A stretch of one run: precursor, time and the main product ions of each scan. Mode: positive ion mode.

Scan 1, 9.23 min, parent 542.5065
Ion m/z: 121.099,164.117,183.132,209.111,240.269,252.242,252.270,253.268,270.279,271.174,272.248,273.264,367.352,377.311,395.352,409.231,410.325,442.187,477.500,522.457,524.507,525.496,540.351,540.427,540.530,542.506
Rel. Int.: 24,19,5,13,8,13,39,36,15,11,26,16,16,14,16,16,14,4,26,13,100,34,18,14,23,34

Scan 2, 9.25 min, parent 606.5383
Ion m/z: 123.075,137.092,167.073,171.137,172.135,181.120,199.168,227.202,228.206,247.145,275.202,282.276,283.302,295.201,306.272,308.296,347.225,347.265,393.285,549.411,589.548,591.477,603.462,604.231,604.445,604.476,604.524,606.539
Rel. Int.: 22,15,17,46,17,15,100,84,15,18,15,26,11,19,18,17,47,23,13,18,17,30,23,17,13,14,29,71

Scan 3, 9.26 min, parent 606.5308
Ion m/z: 133.085,169.051,171.137,176.136,185.153,191.138,199.172,200.173,268.161,269.279,282.280,292.157,313.295,321.204,325.275,347.224,347.267,348.227,480.442,493.229,534.336,544.414,589.514,591.491,603.430,604.459,604.525,606.529
Rel. Int.: 13,11,100,14,17,12,51,34,15,13,13,16,24,11,10,22,12,12,11,13,12,10,11,16,18,21,11,67

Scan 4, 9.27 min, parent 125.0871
Ion m/z: 123.938,124.050,124.086,125.085
Rel. Int.: 1,2,100,26

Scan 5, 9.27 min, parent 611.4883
Ion m/z: 101.059,123.077,199.170,205.158,211.121,227.122,243.128,252.235,279.221,282.278,310.318,313.278,325.306,344.064,353.284,357.211,369.149,430.368,457.354,489.398,490.386,591.502,592.510,595.487,608.525,609.328,609.455,611.481
Rel. Int.: 3,3,4,3,2,3,3,6,3,4,3,2,2,2,3,3,3,2,2,2,2,2,6,3,2,3,2,100

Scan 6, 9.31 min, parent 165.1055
Ion m/z: 124.088,148.072
Rel. Int.: 100,12

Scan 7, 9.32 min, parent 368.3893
Ion m/z: 102.092,240.119,366.300,368.389
Rel. Int.: 16,4,5,100

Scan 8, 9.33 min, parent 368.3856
Ion m/z: 293.208,368.388
Rel. Int.: 2,100

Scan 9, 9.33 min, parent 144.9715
Ion m/z: 101.072,102.076,103.955,104.045,121.966,131.959
Rel. Int.: 14,19,19,18,100,10

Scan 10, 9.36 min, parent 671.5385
Ion m/z: 99.079,105.041,109.070,146.051,147.050,191.120,207.132,227.173,243.134,277.136,296.258,306.151,317.210,331.204,361.208,371.251,375.200,385.208,386.239,414.368,431.284,467.361,531.441,583.471,611.481,612.387,669.526,671.538
Rel. Int.: 4,5,7,7,3,3,5,3,3,4,4,7,3,5,5,5,6,4,4,4,5,6,3,4,3,4,89,100

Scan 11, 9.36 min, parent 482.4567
Ion m/z: 226.214,227.220,239.248,244.228,245.227,254.251,272.256,282.277,300.286,440.693,446.294,479.413,480.547,482.456
Rel. Int.: 75,38,13,42,36,65,33,9,10,6,9,12,100,11

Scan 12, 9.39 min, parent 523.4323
Ion m/z: 138.064,207.097,299.261,311.258,450.400,476.433,504.472,506.488,516.947,520.570,521.155,521.443,523.433
Rel. Int.: 2,1,2,1,3,1,1,1,1,2,1,2,100

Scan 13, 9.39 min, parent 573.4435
Ion m/z: 176.118,227.120,231.099,232.117,233.109,234.118,247.093,281.234,287.246,309.279,378.694,428.357,515.391,558.421,571.347,571.422,573.442
Rel. Int.: 6,10,18,8,55,15,8,4,6,7,3,7,12,3,5,5,100

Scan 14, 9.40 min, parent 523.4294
Ion m/z: 83.047,197.131,219.173,263.120,297.193,298.348,507.448,507.494,518.018,521.278,521.424,521.588,523.431
Rel. Int.: 2,1,1,2,2,1,1,2,1,2,2,5,100

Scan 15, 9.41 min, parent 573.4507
Ion m/z: 125.084,157.040,199.170,203.148,205.122,233.115,234.120,247.211,263.154,311.249,322.306,341.340,370.235,403.230,427.353,474.409,483.363,559.468,570.452,571.270,571.425,573.453
Rel. Int.: 10,6,11,7,7,34,17,7,9,7,6,7,10,5,12,5,6,5,4,5,11,100

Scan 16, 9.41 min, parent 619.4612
Ion m/z: 135.121,183.097,191.977,204.948,207.134,207.954,211.140,223.938,227.200,228.904,259.149,269.930,285.262,285.953,287.937,290.927,341.292,349.977,365.990,391.979,395.354,413.980,422.299,475.984,477.991,540.016,617.473,619.458
Rel. Int.: 18,13,18,17,15,15,13,20,20,14,16,26,18,14,14,14,13,18,14,14,18,22,18,15,22,42,18,100

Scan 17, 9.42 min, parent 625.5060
Ion m/z: 99.041,112.125,175.113,179.104,186.103,191.959,205.091,211.128,228.907,277.188,289.946,295.182,326.313,334.952,353.256,370.329,413.974,433.990,455.207,475.981,479.001,541.016,591.488,622.033,622.482,623.032,623.452,625.501
Rel. Int.: 4,6,4,5,4,5,4,4,4,4,6,3,5,5,5,3,5,3,4,6,4,4,4,22,4,14,4,100

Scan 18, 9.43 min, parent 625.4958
Ion m/z: 96.053,162.061,197.114,211.135,227.192,227.942,256.237,270.203,274.933,283.264,287.125,296.295,325.229,363.183,393.970,398.305,409.340,412.383,450.395,475.979,558.028,622.032,622.511,623.023,623.382,623.448,623.544,625.497
Rel. Int.: 2,3,1,1,2,2,2,2,3,2,2,2,3,2,2,2,2,2,2,2,2,18,2,15,2,2,2,100

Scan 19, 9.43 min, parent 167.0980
Ion m/z: 120.077,123.092,124.091,125.066,148.093,167.100
Rel. Int.: 23,18,52,28,15,100

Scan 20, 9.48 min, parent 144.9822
Ion m/z: 103.962,104.044,121.965,123.967,131.962,144.980
Rel. Int.: 3,43,98,18,13,100

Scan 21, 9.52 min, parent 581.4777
Ion m/z: 99.042,175.111,181.083,195.143,225.110,239.232,240.169,250.185,254.290,255.205,264.266,282.285,300.291,324.330,335.247,341.316,414.390,423.210,561.498,562.526,564.553,565.438,566.544,578.504,579.378,579.557,579.665,581.474
Rel. Int.: 2,1,1,2,2,3,2,1,2,1,2,2,2,1,2,2,1,2,2,3,2,2,2,3,2,3,1,100

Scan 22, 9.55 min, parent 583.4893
Ion m/z: 191.174,223.125,225.110,282.275,315.247,331.234,351.254,412.372,558.014,565.431,566.548,581.475,583.492
Rel. Int.: 1,2,2,2,1,2,2,2,2,2,1,26,100

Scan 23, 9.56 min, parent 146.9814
Ion m/z: 123.962,146.979
Rel. Int.: 100,98

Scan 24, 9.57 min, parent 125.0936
Ion m/z: 123.898,124.087,124.874,125.076,125.085,125.120
Rel. Int.: 3,100,2,15,18,1

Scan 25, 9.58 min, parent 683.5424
Ion m/z: 155.071,169.031,197.076,219.128,233.167,243.215,256.237,269.097,281.096,281.230,283.172,307.262,311.187,323.158,350.282,389.228,415.838,425.274,437.336,465.803,541.333,580.488,617.446,625.379,679.580,680.626,681.493,683.546
Rel. Int.: 2,2,2,1,3,2,2,2,2,2,2,2,2,2,2,1,1,1,1,2,1,1,2,2,1,1,1,100

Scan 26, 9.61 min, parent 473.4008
Ion m/z: 149.097,165.064,165.085,171.134,207.104,208.106,411.248,413.379,414.079,431.411,473.406
Rel. Int.: 17,7,30,18,100,22,17,7,13,4,60

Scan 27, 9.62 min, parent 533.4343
Ion m/z: 111.117,135.077,159.114,165.096,185.152,197.084,199.167,200.173,207.101,208.101,227.201,228.198,255.222,293.211,308.927,388.081,424.322,432.385,473.400,474.404,475.436,478.082,495.381,530.467,531.389
Rel. Int.: 10,13,9,25,6,8,19,11,78,17,18,12,14,15,5,5,11,9,100,32,5,4,11,6,9

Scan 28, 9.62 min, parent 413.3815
Ion m/z: 93.071,123.079,187.141,306.152,396.423,413.380
Rel. Int.: 17,20,21,19,19,100

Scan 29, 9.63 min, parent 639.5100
Ion m/z: 165.107,165.127,166.059,166.097,168.073,169.078,169.104,209.114,233.175,241.016,245.153,267.118,282.288,283.264,285.272,299.125,327.327,335.336,341.299,496.375,521.466,562.483,582.473,636.480,637.382,637.480,637.573,639.519
Rel. Int.: 5,5,7,6,6,4,6,3,4,3,6,2,4,3,4,5,2,4,5,3,3,1,5,2,3,7,2,100

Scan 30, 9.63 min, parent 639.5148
Ion m/z: 87.042,95.086,115.079,165.077,166.081,169.107,228.128,230.102,234.190,239.146,259.124,280.226,282.282,285.255,295.152,301.133,313.215,339.279,412.351,436.404,568.381,605.583,622.589,636.536,636.568,637.510,637.553,639.516
Rel. Int.: 2,2,1,2,2,2,1,1,2,2,1,1,1,2,2,1,1,4,1,2,1,1,1,4,1,2,2,100

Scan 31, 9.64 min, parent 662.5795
Ion m/z: 99.047,107.091,169.096,170.099,176.131,204.134,205.046,205.149,207.109,277.073,277.243,281.245,282.279,283.286,305.207,309.272,406.344,407.345,408.322,409.342,424.355,425.357,426.360,429.243,659.523,660.474,660.529,662.584
Rel. Int.: 5,5,14,4,4,4,4,3,5,3,3,4,100,18,3,4,44,13,4,4,64,9,3,4,4,4,5,69

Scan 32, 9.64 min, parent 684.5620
Ion m/z: 118.090,155.113,173.986,175.141,217.148,217.194,225.209,255.223,270.178,281.253,282.275,293.181,298.261,321.170,337.242,345.284,397.290,429.256,429.312,439.359,483.405,571.428,615.454,649.532,681.514,682.550,682.610,684.567
Rel. Int.: 5,3,4,5,4,3,5,3,2,6,7,3,5,3,3,5,3,3,2,2,3,3,4,2,5,6,3,100

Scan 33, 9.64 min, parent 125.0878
Ion m/z: 107.085,125.090
Rel. Int.: 21,100

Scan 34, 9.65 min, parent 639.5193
Ion m/z: 111.033,123.119,165.074,166.093,168.076,192.116,255.158,255.232,353.265,366.068,485.394,519.399,607.526,621.563,623.605,625.776,636.458,637.485,637.845,639.523
Rel. Int.: 2,4,2,2,4,3,4,3,1,3,2,1,4,2,2,2,3,2,1,100

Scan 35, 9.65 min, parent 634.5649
Ion m/z: 87.042,115.078,123.081,155.183,166.096,175.134,187.096,199.167,227.196,229.200,233.173,255.232,256.236,261.145,276.165,311.335,347.214,479.425,559.557,564.471,599.522,619.543,631.500,632.489,634.569
Rel. Int.: 17,20,21,22,19,27,26,22,27,27,13,68,31,16,23,14,56,16,25,16,24,11,24,12,100

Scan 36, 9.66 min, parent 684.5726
Ion m/z: 117.100,175.130,229.122,255.240,256.237,275.276,282.286,283.288,291.219,319.194,333.297,345.251,349.250,371.253,411.360,540.363,561.442,590.396,613.528,636.509,645.463,651.541,678.312,681.418,681.622,682.519,682.587,684.567
Rel. Int.: 2,5,2,3,2,2,3,2,4,2,2,1,5,3,2,1,1,2,1,1,2,2,2,2,1,6,1,100

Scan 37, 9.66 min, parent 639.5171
Ion m/z: 163.148,168.078,173.071,243.810,283.260,294.220,308.295,319.181,322.754,369.371,380.312,397.375,439.414,450.277,518.427,533.413,551.450,600.428,601.554,607.529,619.553,622.570,623.164,635.609,636.560,637.418,637.477,639.515
Rel. Int.: 2,3,3,1,3,2,2,2,1,2,2,2,2,1,2,2,1,2,2,2,6,1,2,1,2,3,2,100

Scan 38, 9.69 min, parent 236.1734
Ion m/z: 86.096,178.081
Rel. Int.: 100,24

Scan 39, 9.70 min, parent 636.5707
Ion m/z: 118.093,125.086,131.086,171.139,175.134,199.175,213.106,227.196,247.118,253.283,270.256,277.166,282.273,307.270,310.311,311.328,311.352,369.361,381.287,428.418,503.316,619.548,620.527,621.547,622.570,633.438,634.517,634.561
Rel. Int.: 33,50,27,100,31,14,27,15,48,23,22,28,28,28,29,7,16,36,13,25,18,84,21,16,9,19,59,35

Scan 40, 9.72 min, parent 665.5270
Ion m/z: 110.068,132.099,188.153,251.043,251.181,259.129,282.265,292.204,297.275,309.286,319.229,324.316,341.172,341.839,357.257,407.346,646.638,663.262,663.445,665.530
Rel. Int.: 12,3,8,6,6,7,11,7,11,6,11,5,5,3,9,9,6,4,7,100

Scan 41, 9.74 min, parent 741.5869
Ion m/z: 87.053,93.068,99.081,101.101,117.092,175.134,205.154,218.163,233.194,255.152,276.234,279.191,291.219,293.173,371.238,393.190,396.390,411.367,412.366,437.248,525.845,535.328,563.376,577.426,649.335,708.564,738.643,741.587
Rel. Int.: 8,9,13,11,20,18,6,6,5,9,8,7,6,5,5,7,8,25,6,5,6,5,11,6,5,5,6,100

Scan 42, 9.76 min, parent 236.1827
Ion m/z: 86.099,236.181
Rel. Int.: 67,100

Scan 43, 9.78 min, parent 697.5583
Ion m/z: 108.088,109.064,117.089,135.120,167.111,175.131,185.118,233.173,256.213,272.160,284.262,295.193,296.190,297.197,305.325,323.266,331.190,353.263,371.194,411.361,429.290,429.370,439.360,579.419,619.482,632.574,694.527,697.563
Rel. Int.: 12,10,11,7,6,6,5,6,3,5,9,11,5,5,4,5,6,5,4,9,6,4,6,5,5,6,3,100

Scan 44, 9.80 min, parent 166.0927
Ion m/z: 120.083,124.085,125.094,166.095
Rel. Int.: 19,25,11,100

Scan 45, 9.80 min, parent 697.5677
Ion m/z: 95.087,115.073,117.090,175.134,187.115,201.147,211.055,213.124,227.207,233.176,264.278,277.297,295.189,335.178,335.246,359.220,411.384,417.188,421.354,427.365,441.322,465.329,469.351,495.370,553.114,621.421,677.473,695.575
Rel. Int.: 45,35,36,40,72,38,45,59,42,100,41,45,45,31,54,45,32,36,51,27,33,30,27,32,28,41,26,57

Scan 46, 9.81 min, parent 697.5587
Ion m/z: 80.949,83.090,101.096,117.093,186.124,217.154,236.203,283.270,291.216,295.192,327.165,329.186,349.258,411.296,411.350,412.379,414.386,451.256,525.340,533.101,545.345,561.356,578.453,663.557,677.599,678.555,679.447,697.553
Rel. Int.: 4,4,3,3,5,2,3,4,5,4,3,3,2,3,3,3,2,4,4,3,3,3,4,3,2,3,4,100

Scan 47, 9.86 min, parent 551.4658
Ion m/z: 139.075,157.072,221.231,252.271,264.266,278.276,306.308,326.059,381.424,534.535,535.525,535.554,536.529,549.429,551.464
Rel. Int.: 12,11,7,10,29,9,15,11,10,41,9,11,4,12,100

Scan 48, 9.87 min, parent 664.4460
Ion m/z: 239.145,251.048,252.057,268.266,269.055,283.180,295.192,301.225,327.082,328.082,383.143,384.138,385.141,439.202,440.208,495.273,496.268,497.278,551.326,552.328,607.391,608.413,609.343,609.398,644.909,661.561,662.557,664.455
Rel. Int.: 8,14,14,12,9,7,10,8,25,20,93,8,8,72,22,100,62,16,90,12,42,33,7,10,8,9,9,60

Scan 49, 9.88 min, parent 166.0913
Ion m/z: 124.085,148.088
Rel. Int.: 100,73

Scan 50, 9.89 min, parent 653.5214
Ion m/z: 233.173,239.133,249.181,249.263,279.225,282.274,283.250,297.278,299.153,299.272,305.199,315.167,317.170,347.203,397.804,407.298,561.342,609.412,624.519,651.487
Rel. Int.: 40,48,56,14,67,66,63,36,41,50,100,46,71,41,41,48,48,26,41,64

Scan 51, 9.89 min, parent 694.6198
Ion m/z: 97.101,117.093,127.143,183.123,197.218,198.084,205.154,233.168,247.097,268.161,292.224,311.322,371.375,411.358,427.403,427.434,428.250,463.409,545.383,675.556,677.588,678.637,679.464,680.613,691.530,692.529,692.646,694.625
Rel. Int.: 25,27,16,17,17,20,19,14,15,19,22,19,19,16,19,30,19,15,14,12,88,16,17,15,27,44,15,100

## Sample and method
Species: Homo sapiens
Instrument: maXis
Preparation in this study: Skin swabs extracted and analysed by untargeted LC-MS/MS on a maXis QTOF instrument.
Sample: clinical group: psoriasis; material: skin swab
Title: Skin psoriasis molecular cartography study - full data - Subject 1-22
